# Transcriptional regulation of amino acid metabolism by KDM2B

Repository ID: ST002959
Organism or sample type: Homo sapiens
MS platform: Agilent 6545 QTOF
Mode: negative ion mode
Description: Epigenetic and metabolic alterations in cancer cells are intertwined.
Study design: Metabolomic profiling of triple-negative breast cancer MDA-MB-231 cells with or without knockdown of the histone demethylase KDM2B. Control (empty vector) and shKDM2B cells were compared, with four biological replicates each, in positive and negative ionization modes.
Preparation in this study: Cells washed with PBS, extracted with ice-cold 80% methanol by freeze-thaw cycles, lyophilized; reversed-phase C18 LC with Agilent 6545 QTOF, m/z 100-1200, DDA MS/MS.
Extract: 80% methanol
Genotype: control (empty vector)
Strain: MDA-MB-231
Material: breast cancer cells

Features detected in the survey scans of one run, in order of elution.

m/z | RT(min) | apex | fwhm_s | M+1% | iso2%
245.1142 | 3.05 | 5.2e4 | 4 | - | -
321.9910 | 3.05 | 4.3e4 | 5 | - | -
217.0329 | 3.05 | 3.6e4 | 5 | - | -
174.0762 | 3.06 | 1.1e5 | 3 | - | -
567.9150 | 3.08 | 1.6e5 | 103 | - | -
360.0869 | 3.10 | 2.1e5 | 4 | 17 | -
163.0045 | 3.10 | 6.6e4 | 32 | - | -
373.0997 | 3.12 | 1.2e5 | 4 | 14 | 8
222.0433 | 3.12 | 1.1e5 | 4 | - | -
428.2158 | 3.12 | 3.9e4 | 4 | 30 | -
237.0917 | 3.13 | 8.1e4 | 4 | - | -
126.9998 | 3.13 | 3.4e4 | 4 | - | -
102.9554 | 3.14 | 1.0e5 | 57 | - | -
251.1038 | 3.14 | 8.5e4 | 4 | - | -
231.9312 | 3.14 | 4.8e4 | 59 | - | -
207.8361 | 3.15 | 1.0e5 | 40 | - | -
418.0927 | 3.17 | 6.2e4 | 4 | 17 | -
265.8588 | 3.18 | 3.4e4 | 42 | - | -
127.0389 | 3.19 | 3.8e4 | 4 | - | -
142.0498 | 3.21 | 2.4e5 | 4 | - | -
328.0458 | 3.22 | 1.3e5 | 4 | 10 | -
396.0545 | 3.22 | 8.5e4 | 4 | 13 | 9
467.0913 | 3.22 | 3.8e4 | 4 | 18 | -
241.0372 | 3.23 | 3.4e4 | 9 | - | -
308.1248 | 3.24 | 2.2e5 | 3 | 15 | -
130.0497 | 3.24 | 1.0e5 | 9 | - | -
200.0558 | 3.26 | 1.7e5 | 4 | - | -
485.0968 | 3.26 | 1.1e5 | 6 | 42 | -
190.0008 | 3.26 | 1.0e5 | 62 | - | -
174.0081 | 3.26 | 7.8e4 | 10 | - | -
119.0333 | 3.26 | 7.3e4 | 338 | - | -
187.1081 | 3.26 | 2.4e5 | 4 | - | -
519.0840 | 3.26 | 8.9e4 | 3 | 19 | 8
306.0765 | 3.26 | 6.6e4 | 26 | 15 | -
477.1667 | 3.26 | 3.8e4 | 4 | 21 | -
604.9055 | 3.27 | 4.2e4 | 76 | - | -
213.8886 | 3.31 | 4.1e4 | 42 | - | -
216.0870 | 3.32 | 2.9e5 | 4 | 10 | -
251.1036 | 3.34 | 1.1e5 | 4 | - | -
211.0718 | 3.34 | 4.3e4 | 4 | - | -
348.0876 | 3.35 | 1.8e5 | 4 | 11 | -
291.8766 | 3.35 | 3.5e4 | 4 | - | -
202.1078 | 3.37 | 6.7e4 | 4 | - | -
593.1348 | 3.37 | 6.3e4 | 4 | 22 | 7
180.0657 | 3.37 | 5.2e4 | 5 | - | -
164.0363 | 3.38 | 3.5e4 | 61 | - | -
222.0400 | 3.39 | 1.2e5 | 4 | - | -
231.0443 | 3.40 | 2.1e5 | 4 | 11 | -
191.0362 | 3.40 | 4.1e4 | 7 | - | -
185.0557 | 3.40 | 4.0e4 | 4 | - | -
295.0930 | 3.41 | 1.9e5 | 4 | 16 | -
215.1395 | 3.41 | 9.4e4 | 4 | - | -
220.0281 | 3.41 | 6.1e4 | 4 | - | -
113.9876 | 3.42 | 6.9e4 | 31 | - | -
309.1095 | 3.43 | 1.6e5 | 4 | 16 | -
316.1515 | 3.43 | 5.5e4 | 4 | 16 | -
477.1666 | 3.44 | 4.3e4 | 4 | 21 | -
348.0876 | 3.46 | 3.1e5 | 4 | 12 | 4
305.0449 | 3.46 | 3.6e4 | 5 | - | -
183.0267 | 3.47 | 4.1e4 | 6 | - | -
568.9178 | 3.47 | 3.6e4 | 78 | - | -
365.0665 | 3.50 | 1.1e5 | 8 | 14 | -
235.9255 | 3.51 | 1.5e5 | 74 | - | -
285.0313 | 3.52 | 9.1e4 | 4 | 10 | 35
215.0669 | 3.52 | 4.4e4 | 4 | - | -
405.1090 | 3.52 | 4.4e4 | 4 | - | -
292.1301 | 3.53 | 1.9e5 | 4 | 15 | -
191.0362 | 3.53 | 4.2e4 | 4 | - | -
625.1598 | 3.53 | 4.0e4 | 4 | 25 | -
153.0310 | 3.56 | 3.0e5 | 5 | 4 | -
205.8391 | 3.56 | 1.1e5 | 42 | - | -
225.8455 | 3.56 | 3.6e4 | 17 | - | -
182.8959 | 3.57 | 3.9e4 | 73 | - | -
392.1132 | 3.58 | 3.6e4 | 4 | 15 | -
230.5296 | 3.59 | 8.2e4 | 5 | - | -
215.8679 | 3.59 | 4.1e4 | 42 | - | -
231.8788 | 3.59 | 4.1e4 | 4 | - | -
265.1195 | 3.60 | 1.2e5 | 4 | 15 | -
283.0687 | 3.61 | 7.0e4 | 4 | - | -
193.0156 | 3.61 | 7.0e4 | 31 | - | -
399.2000 | 3.61 | 5.5e4 | 4 | 20 | -
136.9085 | 3.61 | 4.9e4 | 74 | - | -
400.0790 | 3.62 | 3.7e4 | 5 | - | -
261.0549 | 3.62 | 6.1e4 | 3 | - | -
279.0984 | 3.63 | 2.4e5 | 4 | 13 | -
330.1310 | 3.63 | 7.0e4 | 5 | 14 | -
497.1026 | 3.64 | 9.6e4 | 5 | 20 | 8
554.1244 | 3.64 | 5.7e4 | 4 | 22 | -
185.0556 | 3.66 | 2.1e5 | 4 | 7 | -
197.0558 | 3.66 | 1.2e5 | 4 | 8 | -
258.1460 | 3.67 | 1.4e5 | 4 | 12 | -
277.0860 | 3.68 | 1.6e5 | 4 | 12 | -
166.0136 | 3.68 | 4.2e4 | 86 | - | -
417.1093 | 3.68 | 1.7e5 | 3 | 19 | 6
114.0546 | 3.68 | 1.0e5 | 3 | - | -
352.8750 | 3.68 | 9.0e4 | 4 | 7 | 87
271.0478 | 3.68 | 7.7e4 | 166 | - | -
316.8982 | 3.68 | 7.0e4 | 3 | 7 | 74
190.0170 | 3.69 | 1.3e5 | 2 | - | -
191.0362 | 3.69 | 3.7e4 | 10 | - | -
